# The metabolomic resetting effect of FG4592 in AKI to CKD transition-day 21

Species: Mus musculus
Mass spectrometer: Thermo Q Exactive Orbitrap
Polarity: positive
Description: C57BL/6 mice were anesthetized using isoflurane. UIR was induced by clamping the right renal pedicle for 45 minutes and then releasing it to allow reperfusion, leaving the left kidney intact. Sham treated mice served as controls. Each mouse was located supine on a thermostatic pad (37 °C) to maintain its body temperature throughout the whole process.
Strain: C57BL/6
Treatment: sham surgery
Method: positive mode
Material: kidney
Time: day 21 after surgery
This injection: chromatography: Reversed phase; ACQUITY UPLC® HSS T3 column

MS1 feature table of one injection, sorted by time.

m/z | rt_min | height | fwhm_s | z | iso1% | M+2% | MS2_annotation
100.1 | 12.80 | 3.1e7 | 19 | - | - | - |
293.2 | 12.80 | 7.0e6 | 5 | - | - | - |
497.3 | 12.85 | 1.9e7 | 4 | - | - | - |
131.5 | 12.85 | 5.1e6 | 20 | - | - | - |
149.0 | 12.87 | 1.3e7 | 7 | - | - | - |
518.3 | 12.87 | 8.4e6 | 15 | 1 | 24 | - | LPC 16:0, C24H50NO7P [M+Na]+
302.3 | 12.87 | 4.0e6 | 6 | - | - | - |
496.3 | 12.89 | 1.1e8 | 4 | 1 | 27 | 5 |
303.3 | 12.89 | 3.5e7 | 10 | 1 | 11 | - |
83.1 | 12.89 | 1.6e7 | 10 | 1 | 6 | - |
130.0 | 12.89 | 1.1e7 | 77 | - | - | - |
158.2 | 12.89 | 9.7e6 | 6 | 1 | 4 | - |
303.3 | 12.92 | 4.1e7 | 4 | 1 | 10 | - |
496.3 | 12.94 | 1.1e8 | 10 | 1 | 28 | 5 |
347.3 | 12.94 | 2.0e7 | 6 | - | - | - |
155.0 | 12.94 | 6.2e6 | 10 | - | - | - |
368.3 | 12.94 | 5.8e6 | 6 | 1 | 23 | - |
522.4 | 12.94 | 5.0e6 | 15 | 1 | 32 | - | LPC 18:1, C26H52NO7P [M+H]+
317.3 | 12.97 | 2.2e7 | 6 | 1 | 12 | 3 |
390.4 | 12.97 | 1.7e7 | 6 | 1 | 24 | - |
111.0 | 12.97 | 1.5e7 | 15 | - | - | - |
258.3 | 12.97 | 1.2e7 | 6 | 1 | 17 | - |
316.3 | 12.99 | 1.1e8 | 4 | 1 | 33 | - |
100.1 | 12.99 | 2.6e7 | 7 | - | - | - |
316.3 | 13.04 | 1.9e8 | 6 | 1 | 20 | - |
341.3 | 13.04 | 2.3e7 | 7 | 1 | 21 | - |
279.2 | 13.04 | 1.5e7 | 6 | - | - | - |
110.0 | 13.04 | 1.2e7 | 12 | - | - | - |
340.3 | 13.04 | 8.7e6 | 9 | - | - | - |
272.3 | 13.06 | 3.3e7 | 8 | - | - | - |
112.0 | 13.09 | 5.6e6 | 6 | - | - | - |
155.0 | 13.09 | 5.2e6 | 8 | 1 | 7 | 4 |
316.3 | 13.09 | 4.2e6 | 7 | - | - | - |
316.3 | 13.09 | 4.2e6 | 9 | - | - | - |
316.3 | 13.11 | 5.7e8 | 6 | - | - | - |
272.3 | 13.11 | 1.1e8 | 8 | 1 | 17 | 2 | C17H38NO+
300.3 | 13.11 | 3.6e7 | 6 | 1 | 19 | 6 |
83.1 | 13.11 | 1.7e7 | 12 | 1 | 7 | - |
282.3 | 13.11 | 1.7e7 | 6 | - | - | - |
295.2 | 13.11 | 4.9e6 | 6 | 1 | 19 | - |
316.3 | 13.14 | 3.4e8 | 6 | 1 | 0 | 6 |
100.1 | 13.14 | 2.8e7 | 10 | - | - | - |
279.2 | 13.14 | 1.5e7 | 12 | - | - | - |
110.0 | 13.14 | 1.0e7 | 6 | - | - | - |
331.2 | 13.14 | 6.5e6 | 7 | 1 | 22 | - |
353.2 | 13.14 | 4.0e6 | 6 | - | - | - |
316.3 | 13.16 | 1.0e9 | 6 | 1 | 8 | 2 |
317.3 | 13.16 | 2.1e8 | 6 | 1 | 10 | 1 |
149.0 | 13.16 | 1.5e7 | 70 | 1 | 4 | - |
112.0 | 13.16 | 5.4e6 | 7 | - | - | - |
272.3 | 13.19 | 3.9e7 | 4 | - | - | - | C17H38NO+
360.3 | 13.19 | 2.1e7 | 6 | 1 | 24 | - |
316.3 | 13.21 | 3.8e8 | 4 | 1 | 21 | 6 |
272.3 | 13.21 | 9.5e7 | 7 | 1 | 18 | - | C17H38NO+
362.3 | 13.21 | 3.2e7 | 9 | 1 | 13 | - |
83.1 | 13.21 | 1.6e7 | 15 | 1 | 10 | - |
332.3 | 13.21 | 9.9e6 | 6 | 1 | 23 | - | C19H42NO3+
100.1 | 13.23 | 2.6e7 | 9 | - | - | - |
362.8 | 13.23 | 1.5e7 | 6 | - | - | - |
329.2 | 13.23 | 1.2e7 | 6 | 1 | 6 | - | C20H29N2O2+
172.2 | 13.23 | 4.2e6 | 4 | 1 | 8 | - |
100.1 | 13.26 | 2.8e7 | 6 | - | - | - |
279.2 | 13.26 | 1.5e7 | 12 | - | - | - |
256.3 | 13.26 | 7.4e6 | 6 | 1 | 17 | - |
112.0 | 13.26 | 6.6e6 | 45 | 1 | 13 | 7 |
314.3 | 13.31 | 2.0e7 | 6 | 1 | 20 | - |
111.0 | 13.31 | 1.6e7 | 15 | 1 | 1 | 6 |
286.3 | 13.31 | 4.1e6 | 5 | 1 | 18 | - |
100.1 | 13.34 | 2.8e7 | 8 | - | - | - |
131.5 | 13.36 | 7.0e6 | 60 | - | - | - |
140.0 | 13.36 | 5.6e6 | 19 | - | - | - |
282.3 | 13.39 | 2.2e7 | 8 | 1 | 26 | - |
331.3 | 13.41 | 4.1e7 | 4 | 1 | 10 | - |
100.1 | 13.41 | 2.7e7 | 9 | - | - | - |
375.4 | 13.44 | 1.9e7 | 6 | - | - | - |
396.3 | 13.44 | 1.5e7 | 6 | 1 | 27 | 3 |
418.4 | 13.44 | 1.4e7 | 6 | 1 | 25 | 4 |
448.3 | 13.44 | 7.3e6 | 4 | - | - | - | CAR 20:4, C27H45NO4 [M+H]+
330.3 | 13.46 | 8.0e7 | 4 | 1 | 20 | 5 | C20H44NO2+
100.1 | 13.46 | 2.7e7 | 13 | - | - | - |
398.2 | 13.46 | 1.4e7 | 9 | 1 | 22 | - |
376.3 | 13.46 | 1.2e7 | 6 | 1 | 20 | - |
286.3 | 13.46 | 1.2e7 | 6 | 1 | 12 | - |
393.3 | 13.46 | 8.4e6 | 9 | - | - | - |
440.4 | 13.46 | 7.7e6 | 6 | 1 | 23 | 4 |
522.4 | 13.49 | 2.6e7 | 12 | 1 | 1 | - | LPC 18:1, C26H52NO7P [M+H]+
758.6 | 13.49 | 2.5e7 | 14 | - | - | - | PC 34:2, C42H80NO8P [M+H]+
409.2 | 13.49 | 7.6e6 | 6 | - | - | - |
523.4 | 13.49 | 7.3e6 | 12 | - | - | - |
282.3 | 13.51 | 1.1e8 | 6 | 1 | 20 | 2 |
524.4 | 13.51 | 8.4e6 | 5 | 1 | 34 | - |
437.2 | 13.54 | 2.6e7 | 4 | - | - | - |
83.1 | 13.54 | 1.7e7 | 21 | - | - | - |
400.4 | 13.54 | 9.5e6 | 6 | 1 | 32 | 6 |
255.6 | 13.54 | 7.6e6 | 15 | - | - | - |
422.4 | 13.54 | 6.8e6 | 4 | 1 | 27 | - |
415.2 | 13.54 | 6.7e6 | 6 | - | - | - |
239.2 | 13.54 | 4.3e6 | 15 | 1 | 18 | - |
760.6 | 13.54 | 4.1e6 | 13 | - | - | - |
282.3 | 13.56 | 1.2e8 | 4 | 1 | 18 | 2 |
438.2 | 13.56 | 3.0e7 | 6 | 1 | 15 | - |
331.3 | 13.56 | 1.8e7 | 6 | 1 | 20 | 2 |
313.3 | 13.56 | 1.3e7 | 13 | 1 | 20 | - | C19H37O3+
119.1 | 13.56 | 4.4e6 | 7 | - | - | - |
432.2 | 13.58 | 3.3e7 | 4 | 1 | 24 | - |
453.2 | 13.58 | 1.7e7 | 6 | 1 | 25 | - |
460.3 | 13.58 | 1.2e7 | 6 | 1 | 26 | - | C26H38NO6+
851.4 | 13.58 | 7.2e6 | 4 | - | - | - |
119.1 | 13.58 | 4.7e6 | 6 | - | - | - |
140.0 | 13.58 | 4.6e6 | 4 | - | - | - |
344.3 | 13.58 | 4.2e6 | 6 | 1 | 19 | - |
524.4 | 13.63 | 3.5e7 | 13 | 1 | 29 | 5 | LPC 18:0, C26H54NO7P [M+H]+
256.3 | 13.63 | 9.5e6 | 6 | - | - | - |
344.4 | 13.63 | 4.2e6 | 10 | 1 | 19 | - |
100.1 | 13.66 | 2.8e7 | 6 | - | - | - |
376.3 | 13.66 | 2.0e7 | 8 | 1 | 10 | - |
376.8 | 13.66 | 9.7e6 | 8 | 1 | 5 | - |
100.1 | 13.71 | 2.3e7 | 6 | - | - | - |
270.3 | 13.71 | 7.9e6 | 6 | 1 | 18 | - | C18H40N+
100.1 | 13.73 | 2.4e7 | 8 | - | - | - |
482.3 | 13.73 | 5.1e6 | 14 | 1 | 26 | - |
426.4 | 13.73 | 4.4e6 | 6 | - | - | - | C25H48NO4+
256.3 | 13.73 | 4.0e6 | 9 | 1 | 16 | - | C16H34NO+
263.2 | 13.81 | 7.1e6 | 5 | - | - | - |
140.0 | 13.81 | 5.1e6 | 20 | 1 | 11 | - |
402.4 | 13.86 | 3.6e7 | 6 | 1 | 25 | 4 |
100.1 | 13.86 | 2.6e7 | 7 | 1 | 5 | - |
441.4 | 13.86 | 2.6e7 | 6 | 1 | 17 | - |
359.4 | 13.86 | 2.4e7 | 7 | 1 | 12 | - |
83.1 | 13.86 | 1.6e7 | 15 | 1 | 7 | - |
415.2 | 13.86 | 7.0e6 | 12 | 1 | 22 | 4 |
414.4 | 13.86 | 5.4e6 | 6 | 1 | 25 | 29 | C25H52NO3+
526.3 | 13.89 | 3.7e7 | 6 | - | - | - | C27H45NO7P+
111.0 | 13.91 | 1.0e7 | 6 | - | - | - |
385.3 | 13.91 | 5.9e6 | 4 | 1 | 27 | - |
314.3 | 13.91 | 5.7e6 | 4 | 1 | 22 | - |
548.3 | 13.91 | 5.5e6 | 4 | 1 | 28 | - |
526.3 | 13.93 | 1.1e8 | 4 | 1 | 29 | 10 | C27H45NO7P+
352.4 | 13.93 | 1.2e7 | 6 | 1 | 25 | - | C23H46NO+
502.3 | 13.93 | 9.7e6 | 6 | - | - | - |
758.6 | 13.96 | 3.7e7 | 22 | 1 | 47 | 15 | PC 34:2, C42H80NO8P [M+H]+
174.1 | 13.96 | 1.5e7 | 6 | 1 | 14 | - |
738.5 | 13.96 | 7.2e6 | 40 | 1 | 48 | - | PE 36:5, C41H72NO8P [M+H]+
195.1 | 13.96 | 6.0e6 | 4 | - | - | - |
813.7 | 13.96 | 5.2e6 | 36 | 1 | 53 | 16 | SM 42:2;O2, C47H93N2O6P [M+H]+
170.1 | 13.96 | 4.3e6 | 6 | - | - | - |
112.0 | 13.96 | 4.2e6 | 7 | - | - | - |
503.3 | 13.98 | 4.2e7 | 4 | - | - | - |
282.3 | 13.98 | 1.8e7 | 4 | 1 | 13 | 4 |
83.1 | 13.98 | 1.6e7 | 8 | 1 | 9 | - |
478.3 | 13.98 | 1.3e7 | 4 | - | - | - |
270.3 | 13.98 | 7.0e6 | 6 | 1 | 19 | - |
361.3 | 13.98 | 6.8e6 | 4 | 1 | 22 | - |
